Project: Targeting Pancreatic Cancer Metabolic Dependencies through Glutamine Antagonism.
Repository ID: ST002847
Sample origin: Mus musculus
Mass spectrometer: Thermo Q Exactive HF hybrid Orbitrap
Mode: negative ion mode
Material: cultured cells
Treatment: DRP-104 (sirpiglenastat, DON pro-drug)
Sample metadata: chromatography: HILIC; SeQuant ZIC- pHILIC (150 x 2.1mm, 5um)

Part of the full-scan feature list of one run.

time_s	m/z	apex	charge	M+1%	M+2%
685	218.0660	8.8e4	-	-	-
685	121.0531	8.7e4	-	-	-
685	457.1662	5.5e4	-	-	-
685	215.0913	4.6e4	-	-	-
686	121.0516	1.0e5	-	-	-
686	281.9768	4.4e4	-	-	-
686	276.0630	4.2e4	-	-	-
686	147.0290	3.9e4	-	-	-
686	114.0549	3.3e4	-	-	-
686	459.0589	3.1e4	-	-	-
688	95.9747	1.1e5	-	-	-
688	94.9958	1.0e5	-	-	-
688	221.7996	8.4e4	-	-	-
688	173.0444	7.0e4	-	-	-
688	121.8951	6.5e4	-	-	-
688	225.7949	5.6e4	-	-	-
688	356.1483	3.6e4	-	-	-
688	224.8025	3.2e4	-	-	-
688	203.0550	3.1e4	-	-	-
688	78.0219	3.1e4	-	-	-
689	319.0260	7.7e4	-	-	-
689	78.0106	7.6e4	-	-	-
689	350.0394	5.2e4	-	-	-
689	169.0974	4.5e4	-	-	-
689	307.1754	4.2e4	-	-	-
689	539.1440	3.3e4	-	-	-
689	307.3471	2.9e4	-	-	-
690	307.0751	1.6e5	-	-	-
690	288.0651	1.1e5	-	-	-
690	313.1119	9.6e4	-	-	-
690	121.8728	8.0e4	-	-	-
690	323.0272	6.3e4	-	-	-
690	157.0497	5.3e4	-	-	-
690	175.0603	5.0e4	-	-	-
690	496.1085	4.4e4	-	-	-
690	344.0315	4.3e4	-	-	-
690	436.1113	4.2e4	-	-	-
690	109.0393	3.7e4	-	-	-
690	121.8782	2.9e4	-	-	-
690	210.0877	2.9e4	-	-	-
692	635.1401	8.5e4	-	-	-
692	121.8509	8.3e4	-	-	-
692	254.0774	5.7e4	-	-	-
692	77.9764	4.0e4	-	-	-
692	116.0341	3.8e4	-	-	-
692	121.8290	3.1e4	-	-	-
692	114.9007	2.9e4	-	-	-
693	453.0714	1.6e5	1	13	-
693	78.0103	8.9e4	-	-	-
693	152.5333	8.1e4	-	-	-
693	77.9875	7.7e4	-	-	-
693	195.9990	5.7e4	-	-	-
693	157.1224	4.6e4	-	-	-
693	306.9805	4.1e4	-	-	-
693	78.0221	4.0e4	-	-	-
693	302.0989	3.6e4	-	-	-
693	430.9314	3.5e4	-	-	-
693	121.9185	3.1e4	-	-	-
693	207.0352	3.0e4	-	-	-
694	127.8960	1.1e5	-	-	-
694	165.9785	5.8e4	-	-	-
694	475.0529	5.8e4	-	-	-
694	107.9330	4.7e4	-	-	-
696	95.9788	1.4e5	-	-	-
696	292.0577	1.2e5	-	-	-
696	94.9960	1.1e5	-	-	-
696	121.8741	9.8e4	-	-	-
696	121.8963	7.9e4	-	-	-
696	77.9880	6.6e4	-	-	-
696	123.9258	3.4e4	-	-	-
696	76.9810	3.0e4	-	-	-
697	96.9760	8.0e4	-	-	-
697	78.0111	7.8e4	-	-	-
697	121.8521	7.6e4	-	-	-
697	77.9994	5.9e4	-	-	-
697	136.8621	5.2e4	-	-	-
697	205.8320	4.9e4	-	-	-
697	125.0051	4.8e4	-	-	-
697	205.0708	3.6e4	-	-	-
697	196.0538	3.2e4	-	-	-
697	341.1080	3.2e4	-	-	-
698	135.9697	1.3e5	-	-	-
698	335.0940	1.2e5	-	-	-
698	126.9038	1.0e5	-	-	-
698	154.9461	1.0e5	-	-	-
698	466.1220	6.5e4	-	-	-
698	145.0498	5.6e4	-	-	-
698	114.9003	4.8e4	-	-	-
698	77.9684	3.8e4	-	-	-
698	77.9770	3.4e4	-	-	-
698	479.9224	2.8e4	-	-	-
700	249.0212	1.4e5	-	-	-
700	114.9350	1.3e5	-	-	-
700	121.8534	7.5e4	-	-	-
700	78.0109	7.0e4	-	-	-
700	578.0859	4.2e4	-	-	-
700	121.8304	2.9e4	-	-	-
701	297.9719	1.2e5	-	-	-
701	94.9962	1.1e5	-	-	-
701	111.0076	3.9e4	-	-	-
